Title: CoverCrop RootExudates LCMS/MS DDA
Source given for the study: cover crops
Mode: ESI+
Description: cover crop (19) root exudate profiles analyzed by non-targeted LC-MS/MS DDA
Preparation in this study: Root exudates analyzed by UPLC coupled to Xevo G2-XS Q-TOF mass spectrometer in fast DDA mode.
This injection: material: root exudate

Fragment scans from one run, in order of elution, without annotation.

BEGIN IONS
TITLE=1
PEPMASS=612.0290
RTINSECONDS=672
385.1814 100
423.3290 94
291.2159 57
361.1298 53
385.2403 44
500.3081 44
454.3770 43
486.3604 39
305.1440 38
233.1787 37
314.1949 36
377.2195 34
149.0217 33
80.9488 32
501.1729 32
523.2838 32
603.7160 32
472.2644 31
503.3147 29
360.2439 28
538.5358 28
END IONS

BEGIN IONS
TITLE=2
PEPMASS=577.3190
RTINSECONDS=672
429.3208 100
430.3163 14
345.3671 11
453.1962 9
458.3199 9
247.0350 8
289.2230 8
410.2974 8
375.0887 7
488.3266 7
543.1107 7
426.2136 6
423.1562 6
297.8450 6
555.8306 6
205.1531 6
559.3284 6
179.1190 5
332.2326 5
335.2228 5
367.2159 5
107.0850 5
END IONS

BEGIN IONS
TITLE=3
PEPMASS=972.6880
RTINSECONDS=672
972.6807 100
953.9007 6
964.5470 5
100.1093 3
601.2714 3
910.6041 3
690.2080 2
583.4008 2
497.3216 2
652.7303 2
820.5010 2
933.3173 2
956.5878 2
575.4778 2
595.7285 2
438.2245 2
839.3904 2
353.4108 2
464.3043 2
605.3979 2
631.7679 2
840.8288 2
966.6208 2
576.8674 2
803.2962 2
925.9864 2
554.3448 1
END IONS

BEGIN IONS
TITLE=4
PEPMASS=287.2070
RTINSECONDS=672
147.1158 100
119.0924 82
157.1037 81
171.1160 71
213.1621 69
133.1033 54
214.1686 50
163.1154 46
161.1336 45
121.1006 44
95.0869 41
109.0991 41
143.0857 36
151.1094 36
259.1401 36
105.0765 35
135.1174 35
172.1272 31
185.1319 31
109.1069 31
177.1604 30
123.1155 29
145.1007 29
109.0715 27
79.0623 26
227.1888 26
164.0576 24
198.1268 24
161.1268 23
216.0642 21
219.1804 20
97.1025 19
137.1003 19
86.0763 17
91.0547 17
217.1585 17
END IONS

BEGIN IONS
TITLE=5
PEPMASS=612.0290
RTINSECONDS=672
168.1089 100
385.2321 95
385.1846 89
593.0284 65
570.2582 62
580.3875 59
221.0959 48
267.0330 47
386.2468 46
485.1890 46
210.1111 44
483.3424 42
588.8708 42
465.3065 40
496.2910 40
266.1581 39
109.0821 38
531.1841 38
588.3380 37
335.1062 35
413.2640 35
147.0991 34
447.2477 34
549.3740 34
385.1723 33
233.1758 32
423.3788 32
487.1862 32
END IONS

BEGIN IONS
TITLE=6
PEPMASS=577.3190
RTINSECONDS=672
429.3175 100
429.3380 64
556.8962 34
357.1990 19
197.0513 18
350.1476 16
506.5293 15
145.1031 15
560.3978 15
286.1972 14
211.1297 13
275.1651 13
439.2804 11
529.3615 11
555.3759 11
559.3333 11
448.4468 11
518.4196 11
END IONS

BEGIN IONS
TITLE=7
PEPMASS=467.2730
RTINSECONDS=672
385.1798 100
386.1812 16
353.2706 3
423.2347 3
299.2170 2
269.2990 2
213.1142 2
385.2164 2
131.0854 1
193.1011 1
212.2373 1
415.2227 1
259.0564 1
403.6757 1
339.8033 1
359.2373 1
END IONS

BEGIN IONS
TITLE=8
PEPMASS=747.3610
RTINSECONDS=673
747.3685 100
385.1815 24
385.1686 11
713.9730 7
386.1802 6
591.1365 5
478.8113 4
688.7956 3
657.1259 3
133.0847 3
470.2535 3
185.1301 2
343.2255 2
665.2759 2
363.3037 2
636.0753 2
389.2402 2
707.4850 2
319.2482 2
628.0527 2
666.4551 2
363.2372 2
410.2513 2
720.2106 2
179.1184 2
535.7424 2
665.3846 2
690.3669 2
664.9630 2
436.2310 2
304.1591 1
591.3235 1
701.4179 1
END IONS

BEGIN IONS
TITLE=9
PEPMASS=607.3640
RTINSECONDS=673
607.3689 100
305.1134 14
560.4810 14
385.2624 13
419.1602 11
533.3499 10
413.7142 10
567.3046 10
406.9254 8
154.1276 8
385.1795 8
580.5003 8
507.3292 8
590.3445 8
287.1856 7
582.7139 7
588.0315 7
176.9928 6
80.9445 6
449.1223 6
589.3698 6
471.7184 6
149.0626 6
251.1938 6
302.1346 6
494.4330 5
219.1049 5
470.2339 5
END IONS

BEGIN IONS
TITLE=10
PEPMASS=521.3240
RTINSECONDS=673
399.1329 100
398.1364 35
397.1442 25
521.3214 22
400.1443 21
397.1053 14
299.0097 14
480.3585 14
440.1599 13
192.1403 12
417.3587 11
279.2100 10
395.1382 10
403.2375 10
303.1656 9
440.1212 8
397.1260 8
385.1802 8
206.0674 8
306.7535 8
439.1655 7
131.0738 7
286.0189 7
503.2932 7
297.0136 6
363.2768 6
394.2119 6
173.0790 6
195.1602 5
210.1340 5
317.2472 5
462.4745 5
346.8584 5
357.0858 5
459.3625 5
81.0289 5
END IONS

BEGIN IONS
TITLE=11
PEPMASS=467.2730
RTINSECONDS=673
385.1787 100
386.1835 23
386.2086 2
84.0507 2
385.1487 2
89.0601 1
59.0558 1
387.1865 1
143.1046 1
427.2277 1
END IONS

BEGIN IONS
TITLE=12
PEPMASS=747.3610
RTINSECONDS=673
747.3631 100
385.1823 16
385.1952 5
386.1823 4
401.1544 4
474.3390 4
720.4556 4
665.3128 4
577.3492 3
569.3745 3
684.8836 2
728.3571 2
249.1795 2
321.1904 2
403.2405 2
722.4024 2
506.3897 2
623.4141 2
173.0158 2
475.3399 2
425.0787 2
480.4582 2
730.5355 2
251.1719 2
510.7205 2
550.3183 2
627.3765 2
737.8793 2
END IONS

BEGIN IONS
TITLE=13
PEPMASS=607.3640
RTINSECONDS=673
607.3571 100
384.2433 40
117.0886 25
122.1147 24
175.1382 20
521.3054 19
481.2432 18
303.6998 18
497.3544 15
547.3683 15
407.3357 15
567.2987 14
88.0414 14
89.0663 14
379.1396 14
295.1984 13
387.3291 13
439.2582 13
252.1453 13
289.1408 13
396.7262 13
266.1821 12
363.2311 12
527.1964 12
89.0554 12
180.0334 12
503.7572 12
335.2201 11
END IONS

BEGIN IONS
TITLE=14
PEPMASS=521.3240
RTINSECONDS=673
399.1301 100
398.1380 22
400.1398 10
397.1102 9
238.9353 9
521.3184 8
399.1576 7
397.1331 6
181.0538 5
287.0085 5
440.1604 5
417.1577 5
156.0659 5
261.0976 5
401.2241 4
439.1559 4
116.0720 3
174.0078 3
480.2129 3
285.0029 3
324.2194 3
357.0856 3
503.3307 3
349.2047 3
368.0856 3
165.0985 3
404.2281 3
470.8601 2
131.0661 2
133.0841 2
208.1582 2
383.2019 2
386.2402 2
399.7222 2
404.3249 2
81.0687 2
END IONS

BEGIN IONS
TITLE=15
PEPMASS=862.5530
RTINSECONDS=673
862.5557 100
401.1562 5
834.4848 5
574.3764 4
795.4319 4
540.2096 4
654.3312 4
821.3444 4
738.5201 3
254.1488 3
587.7435 3
501.1172 3
761.3964 3
804.7595 3
511.1554 2
822.9362 2
158.1648 2
208.9087 2
249.1720 2
501.2262 2
563.7026 2
578.9948 2
186.1031 2
748.3733 2
849.8438 2
157.0858 2
702.2599 2
817.2527 2
341.1726 2
450.2095 2
727.2794 2
746.0187 2
828.3309 2
END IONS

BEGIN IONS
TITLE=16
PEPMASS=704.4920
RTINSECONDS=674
563.5070 100
615.6388 24
564.5143 18
578.0234 18
274.2168 10
621.8568 9
704.4927 9
290.2020 8
564.4872 7
687.4086 6
110.0990 6
563.4736 6
533.3912 6
234.1535 5
149.1362 5
69.0723 5
563.6227 5
701.1663 5
643.2814 5
643.7384 4
564.5330 4
523.9491 4
614.3461 4
548.7674 4
513.1168 4
386.1911 4
583.3576 4
157.0803 4
609.3878 4
649.4156 4
569.3189 3
609.2764 3
635.3861 3
133.0575 3
553.2981 3
END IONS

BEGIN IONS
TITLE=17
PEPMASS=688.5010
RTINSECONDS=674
620.6403 100
660.7484 98
567.0769 96
688.5096 90
133.0830 75
353.2311 75
177.1209 74
233.8172 66
87.0462 63
117.0925 63
177.1090 56
282.1783 54
194.1298 49
231.1876 49
401.2049 49
503.2896 49
561.3325 49
647.4717 49
568.3616 46
135.1086 44
408.2617 44
293.1526 43
497.9886 43
671.4445 43
672.5106 43
676.4214 43
607.0904 41
219.1578 40
301.2735 40
305.2343 40
620.4207 40
343.2177 38
378.2747 38
396.0667 37
608.4573 37
END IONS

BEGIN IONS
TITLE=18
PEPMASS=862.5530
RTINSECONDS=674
862.5609 100
795.4134 18
521.2931 12
580.3066 12
726.4441 8
501.2462 7
523.0137 7
157.1315 7
839.3199 7
823.4004 6
737.5180 5
667.8894 5
355.9227 4
421.3783 4
724.5886 4
841.3760 4
845.6330 4
589.1459 4
457.3073 4
273.2116 3
737.4988 3
796.4012 3
860.0464 3
695.7899 3
736.3183 3
791.0352 3
838.7834 3
844.7788 3
690.3793 3
813.7607 3
777.5233 3
845.2097 3
END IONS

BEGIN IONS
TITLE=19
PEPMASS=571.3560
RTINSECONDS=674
417.2624 100
385.1793 58
62.9863 55
532.2324 49
248.0684 48
425.1906 41
123.0873 40
385.0690 39
413.1331 37
472.2063 37
194.1328 36
343.2344 35
172.1083 34
455.3083 33
553.6823 32
554.3920 30
348.2547 28
360.2151 28
380.2742 28
536.8627 28
471.3458 27
473.2786 27
147.0799 26
285.1922 26
133.0861 25
285.1389 25
407.2846 25
533.6564 24
END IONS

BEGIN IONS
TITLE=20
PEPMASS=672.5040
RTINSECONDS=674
283.1113 100
555.3491 98
329.2651 83
527.1609 78
628.3838 66
513.2661 60
89.0612 58
133.0845 53
419.1702 52
173.1556 51
506.3131 48
301.2764 46
158.0966 44
588.3633 44
309.1895 42
454.3683 41
593.2876 41
203.0370 39
357.2887 36
177.1091 35
635.4183 35
59.0423 34
241.0569 34
259.1738 33
493.7563 33
385.1766 32
643.9271 32
115.1125 31
201.1231 31
171.1707 29
573.4736 28
652.3558 28
END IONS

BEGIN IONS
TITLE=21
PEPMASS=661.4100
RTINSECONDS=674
661.4051 100
313.2279 42
611.3947 29
130.0699 25
177.1320 21
367.1935 19
232.2175 19
468.9325 19
621.2708 19
652.4354 19
308.2339 18
83.0906 17
438.7710 17
628.0532 17
319.2294 17
549.3781 17
201.1248 16
242.1046 16
424.8486 16
603.0294 16
444.2542 15
487.2781 15
504.3143 15
643.2637 15
134.9649 14
185.1124 14
591.7996 14
602.4565 14
631.4404 14
END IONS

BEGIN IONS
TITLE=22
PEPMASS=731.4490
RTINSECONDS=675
453.1135 100
713.3332 47
454.1278 41
145.0947 38
613.7541 36
715.5495 31
633.4443 29
453.1315 28
221.1426 28
555.2716 27
133.0867 25
101.0604 25
649.4344 23
454.1154 23
407.3073 21
510.0441 21
714.3490 20
438.2289 20
217.1000 18
531.1646 18
583.3798 18
564.1745 17
705.3801 17
716.9201 17
612.0546 16
573.3628 16
600.3222 16
147.0942 15
193.7757 15
497.2961 15
709.4357 14
518.3021 14
END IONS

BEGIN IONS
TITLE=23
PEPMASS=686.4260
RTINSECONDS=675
686.4302 100
204.1615 11
525.6529 9
272.9720 8
221.1346 7
601.3647 6
632.4578 6
644.1838 6
251.1767 6
673.5828 6
216.1452 6
117.0825 5
177.0231 5
600.3380 5
613.7235 5
622.3731 5
150.0986 5
308.9031 5
137.1082 5
540.3515 5
616.2078 5
133.0835 4
186.1236 4
535.8008 4
674.2545 4
679.4767 4
175.1351 4
235.1178 4
480.3481 4
528.2421 4
651.4337 4
657.9409 4
143.1055 4
517.7330 4
END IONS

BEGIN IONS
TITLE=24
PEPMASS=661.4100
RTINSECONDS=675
661.4109 100
645.3758 9
430.2167 7
563.1909 7
655.4150 7
377.2256 7
463.3073 6
325.1010 6
123.0399 6
371.2427 6
471.1532 5
456.7086 5
159.1193 5
131.0728 5
319.0870 5
420.1128 4
177.0890 4
131.1061 4
570.3250 4
521.4236 4
621.0367 4
605.3536 4
END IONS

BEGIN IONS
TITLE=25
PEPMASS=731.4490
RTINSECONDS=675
453.1137 100
117.0912 54
567.1938 37
701.4869 31
661.3219 27
95.0958 26
715.5165 25
367.1900 22
454.1241 22
454.3161 22
303.6893 21
689.4841 20
490.2956 19
265.1718 18
159.1449 18
453.1360 18
515.4476 18
301.2865 17
504.3202 17
720.8000 16
249.1398 15
621.4326 15
505.3419 14
682.4577 14
691.8093 14
416.7590 14
573.2892 14
221.1401 13
591.4979 13
129.0646 12
385.1802 12
455.3148 12
323.2542 12
652.9318 12
672.7029 12
459.2761 11
END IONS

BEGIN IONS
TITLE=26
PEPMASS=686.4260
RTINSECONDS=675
580.7892 100
177.1123 45
131.0751 39
533.0667 38
319.1891 37
369.1180 35
546.4492 33
431.0997 29
89.0640 28
393.2245 26
671.4135 26
370.2448 25
657.9351 25
291.1678 23
461.2740 23
546.2135 23
480.9048 23
641.9347 23
185.0795 22
294.2776 21
598.4453 21
112.0744 20
663.3502 20
98.0918 20
101.0981 20
155.1405 20
660.2173 20
668.5391 20
391.2586 19
409.3010 19
483.4042 19
614.5873 19
281.1929 18
628.4660 18
END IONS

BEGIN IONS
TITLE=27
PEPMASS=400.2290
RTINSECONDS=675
263.1627 100
149.0249 98
149.1252 80
341.2428 71
373.1090 65
270.2442 61
255.1991 57
203.0919 49
269.1687 47
383.2979 47
148.0959 45
400.2233 45
91.0561 43
237.0408 43
327.9888 41
365.2687 41
116.0559 39
117.0895 39
223.9910 39
224.1478 39
267.1802 39
281.1889 39
317.2140 39
359.2541 39
145.0640 37
201.1175 37
217.0910 37
299.1513 37
354.0309 35
359.2342 35
END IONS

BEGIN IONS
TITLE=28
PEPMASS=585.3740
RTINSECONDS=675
255.2306 100
211.1395 55
256.2434 53
506.8000 44
563.3535 31
253.1713 30
256.2302 27
283.2708 22
227.1972 20
473.3043 16
133.0920 14
548.9249 14
359.2135 14
562.3737 14
219.1715 13
501.0967 13
315.1676 12
401.2310 12
72.0887 12
411.2529 12
463.2891 12
108.0821 12
117.0922 12
124.0838 12
245.9934 11
381.9746 11
386.1759 11
390.3692 11
420.3033 11
445.2360 11
END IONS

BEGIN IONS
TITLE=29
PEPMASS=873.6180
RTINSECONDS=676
101.0607 100
159.1026 26
101.0679 19
102.0636 17
840.5381 16
873.6082 15
761.3972 15
861.7731 14
159.1379 12
592.0947 12
839.0059 12
217.1432 9
572.3053 9
681.0875 8
726.3704 7
100.9589 7
234.1666 7
442.2459 6
735.3718 6
195.1266 6
670.4307 6
680.0312 6
713.3382 6
184.0760 6
792.8996 6
583.4041 5
657.4113 5
669.2839 5
689.3399 5
271.8192 5
407.3041 5
593.0916 5
607.1757 5
665.2241 5
789.1113 5
END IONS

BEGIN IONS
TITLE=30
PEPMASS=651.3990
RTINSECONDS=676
651.3997 100
624.3425 17
523.8190 16
171.1033 13
375.0146 12
435.3549 11
524.2759 11
385.1942 11
497.3315 11
322.2961 11
97.0712 10
104.1135 10
396.2474 10
439.2708 10
187.0230 9
281.0496 9
519.9850 9
337.7015 9
344.1975 9
379.2537 9
490.4863 8
525.0822 8
552.2633 8
587.7289 8
117.0943 7
END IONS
